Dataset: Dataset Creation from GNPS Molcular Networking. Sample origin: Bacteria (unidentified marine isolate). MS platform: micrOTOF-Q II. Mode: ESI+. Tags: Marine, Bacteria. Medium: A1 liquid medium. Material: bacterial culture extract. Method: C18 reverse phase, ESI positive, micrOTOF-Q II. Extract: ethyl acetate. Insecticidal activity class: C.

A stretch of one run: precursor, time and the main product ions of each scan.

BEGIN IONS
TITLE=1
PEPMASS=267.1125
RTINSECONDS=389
103.0566 100
108.0458 100
107.0433 88
94.0493 80
126.0635 61
114.0548 55
113.0295 54
155.0515 54
131.0521 40
153.0686 40
227.1781 37
137.0556 34
105.0501 32
265.0864 31
128.9370 21
158.0579 16
113.8519 12
250.2477 7
END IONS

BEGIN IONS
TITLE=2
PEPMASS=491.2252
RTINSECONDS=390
265.1127 100
472.1538 73
489.1614 70
263.1189 60
334.0548 59
267.7403 53
144.0766 51
343.1187 50
404.1037 49
99.0388 48
287.1341 48
121.0371 46
326.0521 46
489.2654 46
251.1216 45
283.1822 45
331.1410 43
249.1191 42
119.0624 41
323.1047 41
277.1117 40
407.1272 40
END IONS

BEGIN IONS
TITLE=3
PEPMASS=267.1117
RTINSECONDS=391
130.0627 100
117.0667 66
251.1120 61
265.2024 49
136.0686 44
119.0780 39
107.0422 38
115.0579 37
91.0642 36
239.1140 34
108.0380 28
196.0881 28
135.0611 27
163.0925 27
265.1318 26
126.0512 23
133.9326 23
103.0715 22
206.1328 19
252.0753 14
153.9884 12
96.0385 8
END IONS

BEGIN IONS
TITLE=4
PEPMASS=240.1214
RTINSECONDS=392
154.0657 100
155.0636 46
115.0530 45
181.0794 42
128.0496 22
127.0517 21
168.0696 13
153.0569 13
169.0742 12
146.0599 10
145.0639 7
182.0848 7
117.0580 7
129.0498 6
103.0487 6
116.0545 5
108.0458 4
179.0612 4
140.0552 3
156.0662 3
130.0670 3
170.0746 3
END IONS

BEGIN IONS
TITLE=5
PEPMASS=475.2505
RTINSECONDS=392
319.0950 100
300.0743 97
473.1508 92
130.0549 78
298.0340 76
342.0973 72
274.9991 67
309.1483 66
189.0128 64
290.1402 64
301.1186 64
279.1066 63
110.0528 62
124.1120 61
115.0462 59
329.1074 59
112.0689 55
250.1284 55
302.0893 55
409.1529 55
417.0351 55
108.0450 53
END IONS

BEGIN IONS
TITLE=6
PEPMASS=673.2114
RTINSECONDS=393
299.0756 100
429.0854 98
322.0851 88
403.0956 82
316.1324 70
507.1838 68
402.1069 65
526.1989 63
506.1732 57
465.1175 54
413.1631 52
447.0733 52
448.0898 46
446.0683 45
437.1024 43
488.0954 43
427.1525 42
466.1481 41
279.0313 40
385.0876 40
431.1138 40
122.0964 39
END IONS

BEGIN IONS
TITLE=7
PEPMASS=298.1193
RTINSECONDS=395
172.0666 100
281.1238 78
106.0624 74
283.1042 68
280.1661 46
296.1382 39
107.0470 31
109.0590 28
111.9793 28
282.0663 26
133.0661 26
253.0929 26
278.0363 26
125.0677 24
102.0760 23
143.9970 23
206.0968 23
268.0988 22
94.0253 21
173.0831 21
259.0922 21
117.0590 20
END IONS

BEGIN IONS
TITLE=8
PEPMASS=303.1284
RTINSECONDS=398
134.0622 100
283.1102 61
301.1429 61
152.0677 51
285.1291 50
124.0674 38
123.0676 32
107.0520 32
130.0707 25
112.0448 23
284.1192 23
286.1955 23
115.0530 18
113.0246 17
100.0743 16
269.1515 16
287.1995 16
263.9942 16
168.0697 15
96.9898 15
96.0863 15
103.0496 14
END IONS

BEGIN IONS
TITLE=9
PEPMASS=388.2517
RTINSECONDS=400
371.2270 100
133.0837 24
283.1739 20
372.2334 17
386.1869 10
327.2170 9
373.2334 8
146.0732 6
315.1358 6
286.1041 5
354.1996 5
130.0574 5
270.0873 5
126.0997 4
259.1125 4
348.0904 4
111.0524 4
134.0886 4
291.0984 4
326.2101 4
357.1060 4
117.0525 4
END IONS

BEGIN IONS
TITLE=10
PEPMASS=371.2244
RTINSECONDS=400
369.1691 100
115.0510 55
353.1030 53
351.1635 51
283.1553 44
303.0788 44
326.1225 39
313.1187 39
132.0526 38
355.1667 38
308.1091 37
354.1157 37
169.0668 36
294.0740 35
327.1299 35
368.1543 35
251.8338 34
324.1172 34
352.1162 34
179.0503 33
126.0529 32
280.1180 31
END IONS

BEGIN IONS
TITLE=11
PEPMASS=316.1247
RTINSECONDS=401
298.1173 100
270.1323 47
123.0771 38
299.1162 31
130.0633 21
128.0528 18
281.1083 13
146.0617 12
118.0585 11
254.1136 9
271.1227 9
300.1248 8
145.0861 8
132.0438 7
314.1340 7
280.1180 7
253.0937 6
101.0633 5
125.0841 5
133.0545 5
269.0994 5
117.0522 5
END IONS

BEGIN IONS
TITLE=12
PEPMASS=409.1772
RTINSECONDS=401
409.1773 100
355.1589 11
105.0268 10
272.0845 9
303.1306 8
147.0719 7
108.0520 7
304.1197 7
102.0422 7
319.0759 7
297.1701 6
114.0509 6
137.0843 6
192.1653 6
255.1737 6
265.0689 6
331.1099 6
112.0794 6
330.2319 6
357.1036 6
133.0707 5
293.1196 5
END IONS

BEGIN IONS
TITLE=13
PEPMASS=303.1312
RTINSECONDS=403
303.1339 100
134.0634 83
107.0478 51
285.1257 40
124.0747 25
283.1021 23
301.1643 19
110.0568 19
152.0710 17
106.0673 13
287.0843 13
135.0595 11
286.1296 11
96.0749 10
265.0920 10
136.0716 9
138.0510 9
153.0688 9
99.0973 9
141.0647 8
125.0733 8
133.0625 8
END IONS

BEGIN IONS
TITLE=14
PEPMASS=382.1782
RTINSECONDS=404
130.0675 100
366.1123 76
380.1590 75
158.0630 70
364.1531 66
159.0652 52
121.0677 40
282.1062 37
293.1317 37
124.0836 32
303.1628 30
318.1217 27
105.0971 26
290.1619 25
107.0650 25
346.1243 25
108.0517 24
292.1075 23
335.0957 23
123.0787 22
304.0676 21
320.1437 21
END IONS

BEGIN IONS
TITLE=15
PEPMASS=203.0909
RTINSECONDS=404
103.0535 100
117.0554 82
115.0465 71
114.0367 61
118.0608 61
98.0575 60
102.0498 34
91.0594 31
140.0522 31
133.0517 27
106.0548 26
130.0563 25
128.1176 23
116.0401 19
122.1596 10
END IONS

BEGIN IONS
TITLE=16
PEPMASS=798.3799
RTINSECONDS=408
261.1238 100
262.1258 30
521.2382 25
522.2385 20
120.0815 10
523.2452 4
263.1270 4
283.1046 3
END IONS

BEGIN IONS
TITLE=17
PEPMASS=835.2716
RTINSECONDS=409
575.1516 100
576.1473 93
333.0571 47
261.1274 42
334.0534 27
617.1847 27
594.1522 26
316.0431 24
315.0588 24
574.1454 22
398.0703 21
289.1114 18
272.0858 17
314.0263 17
577.1688 17
322.0500 16
633.2149 16
338.1074 16
351.0599 16
356.0535 16
262.1171 15
438.1344 14
END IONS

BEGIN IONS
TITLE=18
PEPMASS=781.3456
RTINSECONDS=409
261.1253 100
522.1600 23
262.1414 21
120.0743 16
345.0880 13
521.2136 11
312.0499 9
363.1200 9
379.0794 8
435.4152 8
121.0845 7
391.0673 7
350.1026 6
300.2978 6
354.1769 6
520.1827 6
522.0111 6
315.0566 6
375.0824 6
441.1978 6
486.0973 6
467.1253 6
END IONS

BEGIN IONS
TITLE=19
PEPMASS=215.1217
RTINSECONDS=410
115.0513 100
141.0679 93
102.0418 63
113.0375 62
89.0343 44
97.0049 37
116.0900 31
128.0597 28
111.0456 28
126.0298 25
198.0966 24
131.0606 23
104.0451 23
112.0190 22
127.0602 22
155.0617 22
110.0550 20
142.0712 20
168.0782 20
158.0487 19
107.0530 19
157.0751 18
END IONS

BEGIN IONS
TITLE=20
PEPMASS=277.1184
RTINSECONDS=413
277.1219 100
119.0540 39
121.0416 35
136.0749 30
107.0502 24
115.0619 23
123.0882 23
103.0538 21
259.0803 20
261.0798 19
260.1591 18
93.0725 17
142.1000 17
97.0657 16
262.1101 15
105.0413 15
147.0411 15
113.0417 14
124.0725 13
258.1328 12
275.0697 11
116.0513 11
END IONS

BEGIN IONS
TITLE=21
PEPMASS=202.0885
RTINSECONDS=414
115.0512 100
130.0652 59
117.0550 46
143.0706 33
116.0525 19
103.0591 18
120.0432 8
114.0466 8
121.0496 8
94.0585 7
131.0602 7
91.0489 7
132.0712 7
140.1114 7
160.1001 7
118.0585 6
133.0411 6
104.0454 6
144.0732 6
170.0575 6
128.0479 6
108.0493 5
END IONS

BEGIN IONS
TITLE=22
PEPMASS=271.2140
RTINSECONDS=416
271.2103 100
269.1267 48
114.0998 32
91.0544 24
108.0791 18
108.0305 12
116.0552 11
92.0564 10
128.0596 10
170.0739 10
255.1613 10
101.0575 9
145.0546 9
253.1351 9
266.0563 9
118.0592 9
102.0858 9
121.0366 9
254.0910 8
112.0704 8
138.0515 8
135.0929 7
END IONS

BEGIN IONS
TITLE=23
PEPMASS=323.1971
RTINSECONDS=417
321.1241 100
130.0657 72
147.0956 38
279.1078 35
159.0689 29
263.1075 28
282.1289 25
274.1430 23
120.0370 22
131.0627 22
288.0760 22
307.0962 21
165.0693 20
195.0813 20
85.0829 19
103.0630 19
111.0762 19
99.0424 19
257.0859 18
172.0809 18
261.1133 18
265.1587 18
END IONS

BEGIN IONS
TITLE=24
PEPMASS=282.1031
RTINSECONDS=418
267.1159 100
264.0891 63
265.1111 51
280.1544 39
130.0598 36
154.0656 28
106.0461 25
266.1327 21
99.0256 19
103.0508 17
119.0477 17
146.0545 15
108.0397 15
127.0307 15
109.0476 15
117.0486 14
105.0365 14
121.0433 14
249.0890 13
148.0616 13
258.1644 12
107.0453 11
END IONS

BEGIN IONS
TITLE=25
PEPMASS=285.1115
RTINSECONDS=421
267.1118 100
283.1064 30
249.1064 13
182.0809 12
150.0538 10
268.1063 10
115.0535 10
154.0743 9
111.0790 8
250.1074 8
113.1109 7
266.1302 7
105.0365 7
94.0599 7
155.0809 6
106.0611 6
123.0931 5
269.2143 5
132.0401 5
95.0501 5
269.1089 5
157.0724 4
END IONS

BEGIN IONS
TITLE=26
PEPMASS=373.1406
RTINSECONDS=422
373.1350 100
293.1630 85
123.0751 68
371.1441 11
357.1598 10
294.1594 9
109.0724 9
122.0960 9
124.0747 9
326.1342 8
95.0059 6
294.7108 6
158.0557 5
355.2106 5
110.0905 5
370.1496 5
261.1458 5
95.0540 5
184.1077 5
355.1129 5
100.0686 5
113.0689 5
END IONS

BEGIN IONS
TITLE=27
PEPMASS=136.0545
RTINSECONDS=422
91.0505 100
120.0478 51
END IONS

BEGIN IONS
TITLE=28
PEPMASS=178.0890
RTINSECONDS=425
115.0538 100
106.0660 58
117.0556 51
132.0704 48
118.0647 34
93.0559 27
104.0527 24
89.0306 21
116.0455 17
91.0503 16
103.0475 16
160.0814 15
140.0459 13
121.0690 12
90.0371 9
102.0317 9
119.0893 8
120.0819 8
133.0788 7
142.0714 6
130.0573 6
53.8959 3
END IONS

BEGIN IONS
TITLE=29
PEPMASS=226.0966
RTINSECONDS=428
91.0503 100
162.0926 36
108.0466 21
92.0535 13
118.0630 5
163.0982 4
90.0340 3
END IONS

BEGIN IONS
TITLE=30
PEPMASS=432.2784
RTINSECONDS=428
415.2531 100
371.2251 20
133.0871 17
416.2539 14
283.1714 8
327.2040 8
430.1725 6
397.2362 5
91.0436 5
372.2226 4
309.1701 4
267.1020 4
256.1101 4
271.1030 3
300.1291 3
273.1186 3
367.1546 3
280.0013 3
118.0539 3
293.2626 3
124.1047 3
374.1308 3
END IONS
